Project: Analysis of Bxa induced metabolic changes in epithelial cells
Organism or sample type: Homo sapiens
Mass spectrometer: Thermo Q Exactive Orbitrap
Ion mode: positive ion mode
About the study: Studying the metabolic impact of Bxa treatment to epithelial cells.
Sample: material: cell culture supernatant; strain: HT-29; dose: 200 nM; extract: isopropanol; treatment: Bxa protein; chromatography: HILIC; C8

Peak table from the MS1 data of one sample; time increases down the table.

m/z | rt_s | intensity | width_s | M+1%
140.068 | 458 | 1.9e4 | 4 | -
74.096 | 458 | 1.2e5 | 5 | -
102.128 | 458 | 8.9e4 | 9 | -
120.102 | 458 | 7.4e4 | 1 | -
142.948 | 458 | 7.4e4 | 7 | -
171.149 | 458 | 5.0e4 | 9 | -
566.455 | 458 | 3.4e4 | 3 | 37
353.117 | 458 | 3.3e4 | 11 | -
504.868 | 458 | 2.8e4 | 4 | -
83.060 | 458 | 2.3e4 | 6 | -
228.196 | 458 | 2.2e4 | 10 | -
421.233 | 458 | 1.8e4 | 6 | -
172.094 | 459 | 1.7e5 | 5 | 6
171.084 | 459 | 1.4e5 | 3 | -
148.060 | 459 | 1.0e5 | 1 | -
150.112 | 459 | 7.2e4 | 5 | 7
254.899 | 459 | 3.8e4 | 5 | -
436.880 | 459 | 3.5e4 | 5 | -
146.980 | 459 | 3.1e4 | 8 | -
100.112 | 459 | 2.8e4 | 8 | -
164.128 | 459 | 2.1e4 | 8 | -
124.087 | 459 | 1.8e4 | 8 | -
171.186 | 459 | 3.7e4 | 9 | -
399.251 | 459 | 2.2e4 | 10 | -
482.406 | 459 | 2.2e4 | 7 | -
553.944 | 459 | 3.2e4 | 2 | -
130.159 | 459 | 2.0e4 | 8 | -
74.096 | 460 | 1.2e5 | 4 | 5
417.969 | 460 | 7.6e4 | 2 | 8
522.356 | 460 | 6.9e4 | 3 | 35
144.982 | 460 | 6.4e4 | 8 | -
485.956 | 460 | 5.8e4 | 2 | -
544.338 | 460 | 3.0e4 | 3 | 31
621.931 | 460 | 2.8e4 | 2 | -
294.155 | 460 | 2.7e4 | 12 | -
330.300 | 460 | 2.5e4 | 8 | -
650.850 | 460 | 2.5e4 | 2 | -
391.285 | 460 | 2.5e4 | 11 | 42
196.170 | 460 | 2.0e5 | 4 | -
120.102 | 460 | 1.3e5 | 2 | -
446.888 | 460 | 1.1e5 | 2 | -
349.981 | 460 | 8.1e4 | 2 | 10
84.044 | 460 | 7.7e4 | 1 | -
514.876 | 460 | 5.7e4 | 2 | -
582.863 | 460 | 3.4e4 | 2 | -
272.186 | 460 | 3.2e4 | 3 | -
311.983 | 460 | 2.1e4 | 2 | -
572.370 | 460 | 2.0e4 | 3 | -
405.024 | 460 | 1.8e4 | 2 | -
378.901 | 460 | 1.3e5 | 2 | 6
310.913 | 460 | 1.0e5 | 2 | -
433.943 | 460 | 6.7e4 | 2 | -
313.999 | 460 | 4.9e4 | 2 | -
501.930 | 460 | 4.6e4 | 2 | -
247.129 | 460 | 3.6e4 | 3 | -
550.387 | 460 | 3.4e4 | 3 | 43
361.060 | 460 | 3.2e4 | 2 | -
300.004 | 460 | 2.7e4 | 2 | -
569.918 | 460 | 2.6e4 | 2 | -
383.042 | 460 | 2.4e4 | 2 | -
248.891 | 460 | 2.2e4 | 2 | -
598.837 | 460 | 2.1e4 | 2 | -
174.938 | 461 | 1.2e5 | 2 | -
462.862 | 461 | 9.6e4 | 2 | -
365.955 | 461 | 8.4e4 | 2 | -
178.024 | 461 | 5.9e4 | 3 | -
180.904 | 461 | 4.8e4 | 3 | -
530.850 | 461 | 4.1e4 | 2 | -
517.904 | 461 | 3.7e4 | 2 | -
399.016 | 461 | 3.1e4 | 2 | -
377.034 | 461 | 3.0e4 | 2 | -
614.811 | 461 | 2.1e4 | 2 | -
538.387 | 461 | 2.0e4 | 3 | 34
585.892 | 461 | 1.9e4 | 2 | -
394.875 | 461 | 1.3e5 | 2 | -
381.929 | 461 | 8.7e4 | 2 | -
106.951 | 461 | 6.2e4 | 3 | -
449.917 | 461 | 6.0e4 | 2 | -
546.824 | 461 | 4.2e4 | 2 | -
533.878 | 461 | 3.7e4 | 2 | -
156.042 | 461 | 3.2e4 | 13 | -
414.990 | 461 | 2.4e4 | 2 | -
328.885 | 461 | 2.3e4 | 2 | -
601.866 | 461 | 2.3e4 | 1 | -
326.887 | 461 | 1.4e5 | 2 | -
478.836 | 461 | 1.1e5 | 2 | 8
465.891 | 461 | 6.4e4 | 2 | -
630.785 | 461 | 2.8e4 | 2 | -
393.008 | 461 | 2.0e4 | 2 | -
399.901 | 461 | 1.8e4 | 2 | -
410.849 | 462 | 1.9e5 | 2 | 5
397.903 | 462 | 9.3e4 | 2 | -
196.878 | 462 | 6.5e4 | 7 | -
481.865 | 462 | 6.0e4 | 2 | -
562.798 | 462 | 5.3e4 | 2 | -
565.826 | 462 | 4.0e4 | 2 | -
549.852 | 462 | 3.8e4 | 2 | -
633.814 | 462 | 2.2e4 | 2 | -
264.865 | 462 | 2.2e4 | 2 | -
483.863 | 462 | 1.9e4 | 2 | -
494.810 | 462 | 1.5e5 | 2 | 8
193.998 | 462 | 7.6e4 | 5 | -
413.877 | 462 | 7.2e4 | 2 | -
578.771 | 462 | 6.8e4 | 3 | -
646.759 | 462 | 3.1e4 | 2 | -
580.770 | 462 | 2.4e4 | 2 | -
581.800 | 462 | 2.0e4 | 2 | -
386.995 | 462 | 1.9e4 | 4 | -
664.731 | 462 | 1.9e4 | 3 | -
280.839 | 462 | 1.8e4 | 4 | -
510.784 | 462 | 2.0e5 | 3 | 7
345.890 | 462 | 1.1e5 | 2 | -
594.745 | 462 | 8.9e4 | 3 | -
252.046 | 462 | 5.5e4 | 6 | -
662.733 | 462 | 4.0e4 | 3 | -
174.896 | 462 | 4.0e4 | 7 | -
596.744 | 462 | 3.7e4 | 2 | -
497.839 | 462 | 3.5e4 | 2 | -
347.888 | 462 | 3.5e4 | 2 | -
429.851 | 462 | 2.8e4 | 2 | -
201.089 | 462 | 2.7e4 | 8 | -
680.705 | 462 | 2.5e4 | 2 | -
762.668 | 462 | 2.5e4 | 2 | -
278.870 | 462 | 2.5e4 | 3 | -
746.694 | 462 | 2.1e4 | 2 | -
696.679 | 462 | 2.0e4 | 3 | -
513.813 | 462 | 1.9e4 | 2 | -
526.758 | 463 | 1.8e5 | 3 | 8
458.771 | 463 | 1.6e5 | 3 | 5
212.852 | 463 | 9.5e4 | 4 | -
542.732 | 463 | 8.5e4 | 3 | -
610.719 | 463 | 7.1e4 | 3 | -
678.707 | 463 | 4.9e4 | 3 | -
544.730 | 463 | 4.4e4 | 3 | -
294.844 | 463 | 4.3e4 | 3 | -
612.718 | 463 | 3.6e4 | 3 | -
694.681 | 463 | 3.5e4 | 2 | -
402.969 | 463 | 3.3e4 | 4 | -
365.013 | 463 | 2.4e4 | 3 | -
418.943 | 463 | 2.1e4 | 3 | -
214.850 | 463 | 2.1e4 | 4 | -
374.809 | 463 | 8.9e4 | 3 | -
376.807 | 463 | 3.2e4 | 3 | -
626.693 | 463 | 2.1e4 | 3 | -
570.356 | 463 | 1.8e4 | 6 | 37
617.783 | 463 | 2.3e4 | 2 | -
515.849 | 464 | 1.7e5 | 3 | 8
447.862 | 464 | 1.6e5 | 3 | 7
531.823 | 464 | 8.9e4 | 3 | -
599.811 | 464 | 8.7e4 | 3 | 12
583.837 | 464 | 8.5e4 | 3 | 12
615.785 | 464 | 5.5e4 | 2 | -
567.863 | 464 | 4.3e4 | 5 | -
667.798 | 464 | 4.0e4 | 3 | -
533.822 | 464 | 4.0e4 | 3 | -
672.864 | 464 | 3.7e4 | 3 | -
683.772 | 464 | 3.6e4 | 3 | -
651.824 | 464 | 2.9e4 | 4 | -
608.312 | 464 | 2.7e4 | 4 | 32
151.951 | 464 | 2.3e4 | 3 | -
606.296 | 464 | 2.1e4 | 4 | 47
751.759 | 464 | 2.0e4 | 3 | -
740.851 | 464 | 1.9e4 | 3 | -
767.733 | 464 | 1.8e4 | 3 | -
415.914 | 464 | 1.6e5 | 4 | -
499.876 | 464 | 1.2e5 | 4 | 10
646.289 | 464 | 7.9e4 | 3 | 36
520.915 | 464 | 6.5e4 | 3 | 14
656.890 | 464 | 4.2e4 | 3 | -
604.876 | 464 | 3.6e4 | 3 | -
593.968 | 464 | 2.4e4 | 2 | -
436.953 | 464 | 1.5e5 | 3 | 9
504.941 | 464 | 1.5e5 | 3 | 9
588.902 | 464 | 6.7e4 | 3 | 12
572.928 | 464 | 6.3e4 | 3 | 19
719.342 | 464 | 4.7e4 | 3 | 34
510.006 | 464 | 4.4e4 | 3 | -
630.315 | 464 | 4.3e4 | 3 | 30
417.912 | 464 | 3.2e4 | 5 | -
199.973 | 464 | 2.2e4 | 3 | -
488.967 | 465 | 1.1e5 | 4 | 12
546.354 | 465 | 6.1e4 | 4 | -
483.902 | 465 | 6.0e4 | 6 | -
577.994 | 465 | 5.8e4 | 3 | 15
645.981 | 465 | 3.8e4 | 3 | -
661.955 | 465 | 2.7e4 | 2 | -
494.032 | 465 | 8.7e4 | 3 | 14
562.020 | 465 | 4.8e4 | 3 | -
556.954 | 465 | 3.5e4 | 4 | -
640.916 | 465 | 2.8e4 | 3 | -
703.368 | 465 | 2.4e4 | 3 | 35
729.942 | 465 | 2.1e4 | 3 | -
247.991 | 465 | 1.1e5 | 5 | 7
472.993 | 465 | 5.5e4 | 3 | -
325.089 | 465 | 2.8e4 | 6 | -
315.979 | 466 | 1.6e5 | 5 | 6
478.058 | 466 | 5.9e4 | 3 | 16
399.940 | 466 | 5.8e4 | 6 | -
582.296 | 466 | 4.8e4 | 3 | 28
546.046 | 466 | 3.1e4 | 3 | -
